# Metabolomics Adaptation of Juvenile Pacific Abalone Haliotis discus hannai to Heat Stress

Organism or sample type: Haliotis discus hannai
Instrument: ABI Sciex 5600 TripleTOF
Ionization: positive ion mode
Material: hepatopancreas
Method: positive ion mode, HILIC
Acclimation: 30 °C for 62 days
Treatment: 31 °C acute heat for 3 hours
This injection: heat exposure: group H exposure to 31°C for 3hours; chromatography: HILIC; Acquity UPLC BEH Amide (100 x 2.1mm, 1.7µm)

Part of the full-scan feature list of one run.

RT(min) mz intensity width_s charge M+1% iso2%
1.07 144.079 3.4e3 7 - - -
1.07 223.095 2.3e3 44 - - -
1.07 399.260 1.9e3 34 - - -
1.07 702.283 1.8e3 13 - - -
1.08 508.325 1.9e4 5 1 31 -
1.08 173.090 1.7e4 8 - - -
1.08 256.262 7.4e3 7 - - -
1.08 492.347 6.3e3 10 - - -
1.08 686.198 5.5e3 16 - - -
1.08 553.269 5.3e3 11 - - -
1.08 187.085 4.4e3 3 - - -
1.08 265.001 4.4e3 39 - - -
1.08 539.160 4.3e3 22 - - -
1.08 1119.471 3.7e3 7 1 51 82
1.08 206.088 3.4e3 16 - - -
1.08 391.283 2.4e3 30 - - -
1.08 314.242 2.4e3 8 - - -
1.08 532.240 2.4e3 11 - - -
1.08 430.266 2.3e3 4 - - -
1.08 83.048 2.3e3 18 - - -
1.08 548.237 2.0e3 28 - - -
1.08 120.899 1.8e3 39 - - -
1.09 239.148 1.6e4 11 - - -
1.09 262.236 7.1e3 5 1 13 -
1.09 251.184 6.5e3 46 - - -
1.09 441.342 6.2e3 22 - - -
1.09 204.111 5.0e3 6 - - -
1.09 340.254 4.5e3 11 - - -
1.09 315.194 4.4e3 15 - - -
1.09 118.085 4.1e3 40 - - -
1.09 312.152 3.3e3 11 - - -
1.09 230.246 3.0e3 6 - - -
1.09 299.200 2.6e3 8 - - -
1.09 164.073 2.6e3 4 - - -
1.09 152.036 2.4e3 6 - - -
1.09 210.061 2.3e3 7 - - -
1.09 797.455 2.2e3 5 1 39 -
1.09 288.252 2.2e3 6 - - -
1.09 539.372 1.9e3 3 - - -
1.10 159.090 6.8e3 5 - - -
1.10 351.250 4.2e3 7 - - -
1.10 452.393 3.7e3 26 - - -
1.10 369.258 3.4e3 7 - - -
1.10 417.232 1.8e3 4 - - -
1.10 360.231 1.7e3 4 - - -
1.10 658.227 1.7e3 15 - - -
1.11 291.194 1.3e4 4 1 23 -
1.11 102.054 9.8e3 5 - - -
1.11 389.237 5.5e3 4 - - -
1.11 526.428 5.3e3 41 - - -
1.11 335.218 3.9e3 7 - - -
1.11 602.212 3.0e3 11 - - -
1.11 273.197 2.5e3 9 - - -
1.11 232.172 2.4e3 26 - - -
1.11 687.198 2.2e3 23 - - -
1.11 306.263 2.1e3 10 - - -
1.11 493.350 2.0e3 12 - - -
1.11 609.208 1.9e3 9 - - -
1.12 309.205 7.3e3 7 - - -
1.12 292.198 4.4e3 5 - - -
1.12 301.215 4.1e3 13 - - -
1.12 221.090 4.0e3 6 - - -
1.12 310.210 3.7e3 9 - - -
1.12 91.053 3.1e3 5 - - -
1.12 442.344 2.9e3 6 - - -
1.12 79.053 2.7e3 2 - - -
1.12 529.226 2.3e3 7 - - -
1.12 255.171 2.0e3 8 - - -
1.12 642.233 1.9e3 11 - - -
1.12 760.215 1.9e3 24 - - -
1.14 282.279 1.2e4 5 1 23 -
1.14 90.054 7.7e3 7 - - -
1.14 278.116 4.7e3 7 - - -
1.14 409.241 4.6e3 6 - - -
1.14 133.096 4.0e3 6 - - -
1.14 410.375 3.9e3 5 1 43 -
1.14 186.147 3.5e3 4 - - -
1.14 396.361 3.2e3 5 - - -
1.14 540.444 1.9e3 58 - - -
1.14 211.144 1.8e3 5 - - -
1.14 622.262 1.7e3 5 - - -
1.14 676.233 1.7e3 3 - - -
1.14 644.247 1.7e3 16 - - -
1.15 384.363 1.8e4 8 1 31 7
1.15 289.178 8.2e3 9 - - -
1.15 586.217 6.6e3 15 - - -
1.15 362.326 6.4e3 5 - - -
1.15 422.197 5.7e3 6 1 32 -
1.15 196.095 4.8e3 7 - - -
1.15 193.096 3.7e3 4 - - -
1.15 137.045 2.9e3 11 - - -
1.15 604.225 2.5e3 17 1 60 -
1.15 499.214 2.1e3 5 - - -
1.15 183.074 1.9e3 13 - - -
1.15 356.253 1.8e3 9 - - -
1.16 246.242 1.9e4 6 1 21 -
1.16 205.085 1.7e4 10 - - -
1.16 384.359 1.5e4 7 1 39 9
1.16 203.138 1.1e4 7 - - -
1.16 199.150 4.3e3 17 - - -
